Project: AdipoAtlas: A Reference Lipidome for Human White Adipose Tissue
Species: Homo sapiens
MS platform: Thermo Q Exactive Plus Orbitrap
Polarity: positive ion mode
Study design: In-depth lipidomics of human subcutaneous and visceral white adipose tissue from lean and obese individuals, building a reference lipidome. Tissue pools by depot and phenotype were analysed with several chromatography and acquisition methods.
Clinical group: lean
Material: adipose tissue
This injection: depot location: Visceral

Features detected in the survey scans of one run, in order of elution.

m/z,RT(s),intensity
105.954,1729,2.0e6
214.085,1729,6.2e5
103.956,1729,4.5e6
123.965,1729,1.2e6
214.085,1729,7.1e5
114.092,1730,8.8e5
167.013,1731,1.3e6
102.092,1732,1.9e6
210.058,1732,8.7e5
220.935,1733,6.0e5
214.095,1734,7.2e5
167.013,1735,1.2e6
114.092,1735,8.7e5
105.954,1735,1.8e6
149.023,1737,5.8e5
121.966,1738,2.2e6
214.085,1738,6.7e5
105.954,1738,1.7e6
220.935,1739,6.2e5
100.076,1742,5.4e6
220.935,1742,6.2e5
114.092,1742,8.8e5
147.984,1742,6.7e5
149.023,1742,6.6e5
103.956,1743,3.9e6
123.965,1743,1.0e6
141.000,1744,2.6e6
214.084,1744,8.1e5
167.013,1746,1.2e6
114.092,1746,8.7e5
100.076,1746,5.6e6
103.956,1747,3.6e6
114.092,1747,8.2e5
123.965,1749,9.5e5
149.023,1749,6.5e5
100.076,1750,5.8e6
102.092,1750,1.6e6
214.084,1753,6.8e5
220.935,1754,6.4e5
125.986,1754,1.8e6
114.092,1754,8.8e5
102.092,1756,1.8e6
100.076,1756,5.2e6
125.986,1757,1.7e6
220.935,1757,5.9e5
103.956,1758,3.0e6
141.000,1758,2.7e6
105.954,1758,1.3e6
214.084,1758,6.1e5
114.092,1759,9.2e5
220.935,1759,6.7e5
121.966,1760,1.7e6
214.095,1760,7.0e5
167.013,1761,1.4e6
288.922,1761,7.5e5
102.092,1761,1.6e6
164.921,1761,5.9e5
123.965,1762,8.3e5
125.986,1764,1.6e6
100.076,1765,5.4e6
167.013,1765,1.2e6
145.986,1766,1.1e6
103.956,1767,2.7e6
141.000,1767,2.4e6
114.092,1767,8.0e5
102.092,1769,2.1e6
114.092,1770,9.1e5
145.986,1771,1.0e6
210.058,1771,8.4e5
102.092,1772,1.8e6
167.013,1772,1.3e6
171.149,1773,6.9e5
121.966,1773,1.5e6
103.956,1774,2.6e6
125.986,1774,1.7e6
123.965,1774,7.0e5
105.954,1775,1.2e6
114.092,1775,8.9e5
149.023,1775,6.2e5
214.095,1776,5.7e5
141.000,1776,2.6e6
214.085,1776,6.5e5
103.956,1778,2.4e6
121.966,1778,1.4e6
114.092,1778,8.0e5
123.965,1778,6.6e5
214.085,1779,6.5e5
220.935,1779,6.4e5
118.065,1781,2.3e6
214.095,1781,6.9e5
141.000,1781,2.8e6
103.956,1781,2.6e6
100.076,1782,5.1e6
102.092,1782,1.6e6
125.986,1783,1.6e6
167.013,1783,1.2e6
149.023,1783,6.2e5
114.092,1783,9.1e5
121.966,1784,1.5e6
103.956,1784,2.3e6
220.935,1784,6.5e5
100.076,1785,5.5e6
167.013,1786,1.1e6
102.092,1787,1.6e6
145.986,1787,9.4e5
114.092,1787,8.7e5
145.986,1788,8.8e5
123.965,1788,6.8e5
141.000,1788,2.6e6
214.095,1789,7.4e5
118.065,1789,2.2e6
105.954,1790,1.2e6
114.092,1790,8.7e5
103.956,1792,2.4e6
121.966,1792,1.3e6
105.954,1792,1.0e6
100.076,1792,5.3e6
141.000,1792,2.6e6
171.149,1792,6.4e5
123.965,1792,6.3e5
114.092,1793,7.9e5
102.092,1793,1.5e6
103.956,1795,2.2e6
102.092,1796,1.6e6
125.986,1797,1.7e6
220.935,1798,6.2e5
145.986,1799,9.2e5
288.922,1799,7.2e5
121.966,1799,1.3e6
105.954,1799,9.9e5
114.092,1800,8.5e5
103.956,1801,2.2e6
167.013,1802,1.2e6
102.092,1802,1.6e6
103.956,1804,2.1e6
102.092,1804,1.3e6
105.954,1804,9.7e5
114.092,1805,8.6e5
214.084,1806,6.4e5
102.092,1806,1.6e6
121.966,1807,1.2e6
103.956,1807,2.1e6
141.000,1809,2.7e6
214.085,1809,7.8e5
220.935,1809,6.4e5
102.092,1810,1.8e6
114.092,1810,8.5e5
171.149,1810,7.1e5
145.986,1813,7.6e5
102.092,1815,2.0e6
149.023,1815,5.7e5
121.966,1816,1.1e6
114.092,1816,8.2e5
125.986,1816,1.6e6
121.966,1818,1.1e6
145.986,1819,8.2e5
141.000,1820,2.5e6
103.956,1820,2.0e6
121.966,1820,1.1e6
220.935,1820,6.0e5
171.149,1821,6.7e5
125.986,1822,1.6e6
114.092,1822,9.6e5
145.986,1823,7.1e5
100.076,1823,5.8e6
102.092,1823,1.6e6
220.935,1824,6.6e5
141.000,1824,2.4e6
103.956,1824,2.0e6
121.966,1824,1.1e6
214.096,1824,6.6e5
100.076,1825,5.0e6
214.095,1826,6.8e5
100.076,1829,5.2e6
214.085,1829,6.7e5
102.092,1829,1.6e6
214.084,1831,7.5e5
145.986,1833,7.4e5
102.092,1833,1.3e6
121.966,1833,1.1e6
220.935,1833,6.4e5
125.986,1834,1.6e6
103.956,1835,1.9e6
102.092,1836,1.8e6
145.986,1836,7.2e5
100.076,1837,5.8e6
145.986,1837,7.5e5
114.092,1838,8.6e5
141.000,1839,2.6e6
121.966,1839,1.1e6
215.089,1839,8.1e5
125.986,1842,1.6e6
100.076,1842,5.6e6
102.092,1842,1.5e6
114.092,1842,8.5e5
100.076,1844,5.4e6
220.935,1844,6.8e5
100.076,1847,5.2e6
171.149,1847,6.6e5
167.013,1847,1.1e6
102.092,1848,1.9e6
103.956,1849,1.8e6
105.954,1849,8.3e5
141.000,1849,2.4e6
121.966,1850,1.1e6
214.085,1850,6.4e5
102.092,1850,1.5e6
167.013,1851,1.2e6
125.986,1851,1.6e6
114.092,1851,8.9e5
149.023,1852,5.8e5
121.966,1852,9.7e5
214.095,1852,6.0e5
102.092,1853,1.5e6
141.000,1855,2.6e6
103.956,1855,1.9e6
105.954,1855,8.0e5
220.935,1855,7.0e5
145.986,1856,6.9e5
167.013,1858,1.1e6
214.084,1859,5.8e5
100.076,1859,5.1e6
103.956,1859,1.7e6
121.966,1859,1.0e6
125.986,1860,1.6e6
288.922,1860,7.9e5
114.092,1861,9.2e5
171.149,1861,6.7e5
100.076,1862,5.6e6
121.966,1863,9.5e5
105.954,1863,7.6e5
149.023,1863,5.9e5
114.092,1864,8.2e5
103.956,1864,1.6e6
100.076,1866,5.9e6
167.013,1866,1.1e6
114.092,1866,1.0e6
171.149,1866,6.7e5
220.935,1866,6.1e5
103.956,1867,1.7e6
105.954,1867,7.3e5
214.095,1867,7.0e5
145.986,1867,6.7e5
102.092,1868,1.7e6
114.092,1868,8.3e5
171.149,1871,6.9e5
103.956,1871,1.8e6
121.966,1871,1.0e6
100.076,1873,5.4e6
220.935,1873,5.8e5
114.092,1874,8.4e5
141.000,1875,2.5e6
214.085,1875,5.7e5
103.956,1875,1.7e6
102.092,1876,1.5e6
167.013,1876,1.1e6
103.956,1877,1.7e6
114.092,1878,8.9e5
220.935,1878,6.2e5
145.986,1879,6.5e5
141.000,1880,2.7e6
118.065,1880,2.3e6
214.084,1881,7.3e5
149.023,1881,6.1e5
220.935,1881,6.8e5
114.092,1883,9.1e5
141.000,1884,2.5e6
220.935,1884,6.4e5
102.092,1884,1.7e6
103.956,1884,1.7e6
100.076,1886,5.8e6
167.013,1886,1.2e6
125.986,1887,1.6e6
102.092,1887,1.6e6
114.092,1887,9.5e5
103.956,1889,1.8e6
220.935,1889,5.8e5
105.954,1889,7.6e5
141.000,1890,2.7e6
149.023,1891,6.0e5
214.095,1892,7.1e5
214.085,1892,7.1e5
102.092,1893,1.6e6
121.966,1894,8.8e5
100.076,1894,5.5e6
125.986,1895,1.6e6
114.092,1895,8.9e5
228.069,1895,7.2e5
100.076,1896,5.3e6
214.084,1896,6.9e5
141.000,1897,2.6e6
121.966,1897,9.4e5
220.935,1897,6.3e5
100.076,1899,5.8e6
114.092,1899,9.2e5
102.092,1899,1.5e6
105.954,1900,6.1e5
103.956,1900,1.5e6
214.095,1900,6.1e5
167.013,1901,1.2e6
103.956,1903,1.5e6
114.092,1905,8.8e5
149.023,1907,5.7e5
214.085,1907,6.5e5
145.986,1907,5.9e5
141.000,1908,2.3e6
103.956,1908,1.5e6
214.084,1908,5.9e5
226.952,1908,5.7e5
100.076,1909,5.3e6
102.092,1910,1.7e6
167.013,1910,1.1e6
114.092,1910,9.2e5
100.076,1911,5.3e6
102.092,1912,1.6e6
167.013,1914,9.4e5
100.076,1915,5.3e6
103.956,1915,1.6e6
214.095,1915,7.1e5
145.986,1915,6.1e5
118.065,1916,2.3e6
141.000,1916,2.6e6
121.966,1917,8.4e5
102.092,1917,1.5e6
149.023,1918,6.4e5
141.000,1919,2.4e6
105.954,1919,7.5e5
214.084,1919,7.4e5
167.013,1920,9.7e5
125.986,1921,1.6e6
121.966,1922,8.8e5
220.935,1922,6.5e5
114.092,1922,8.7e5
167.013,1923,9.7e5
167.013,1924,9.9e5
171.149,1924,6.6e5
103.956,1925,1.6e6
167.013,1926,1.0e6
102.092,1927,1.6e6
121.966,1927,8.6e5
214.095,1928,6.4e5
220.935,1928,6.4e5
114.092,1930,9.1e5
121.966,1930,8.1e5
145.986,1930,6.0e5
100.076,1932,5.8e6
167.013,1932,1.2e6
121.966,1933,8.4e5
102.092,1933,1.5e6
141.000,1935,2.5e6
102.092,1936,1.2e6
103.956,1936,1.4e6
220.935,1936,6.9e5
167.013,1937,9.9e5
100.076,1938,5.2e6
103.956,1938,1.5e6
105.954,1938,6.9e5
100.076,1940,5.4e6
102.092,1940,1.5e6
167.013,1940,9.2e5
114.092,1940,8.9e5
149.023,1940,6.1e5
121.966,1941,8.1e5
141.000,1942,2.5e6
103.956,1942,1.6e6
149.023,1944,6.0e5
125.986,1944,1.6e6
171.149,1944,6.7e5
167.013,1945,1.0e6
102.092,1945,1.5e6
214.095,1946,6.9e5
105.954,1946,6.5e5
167.013,1948,1.1e6
214.084,1948,6.8e5
220.935,1948,6.2e5
102.092,1949,1.4e6
141.000,1950,2.5e6
121.966,1950,8.7e5
102.092,1951,1.5e6
105.954,1951,6.8e5
100.076,1953,5.3e6
141.000,1953,2.7e6
145.986,1954,5.6e5
100.076,1955,5.3e6
121.966,1955,8.3e5
141.000,1956,2.6e6
146.980,1957,5.6e6
102.092,1957,1.6e6
125.986,1958,1.6e6
103.956,1958,1.5e6
114.092,1958,9.6e5
167.013,1958,1.1e6
141.000,1959,2.6e6
214.095,1959,7.7e5
103.956,1960,1.4e6
220.935,1960,6.3e5
125.986,1961,1.6e6
114.092,1961,9.2e5
118.065,1963,2.2e6
121.966,1963,9.0e5
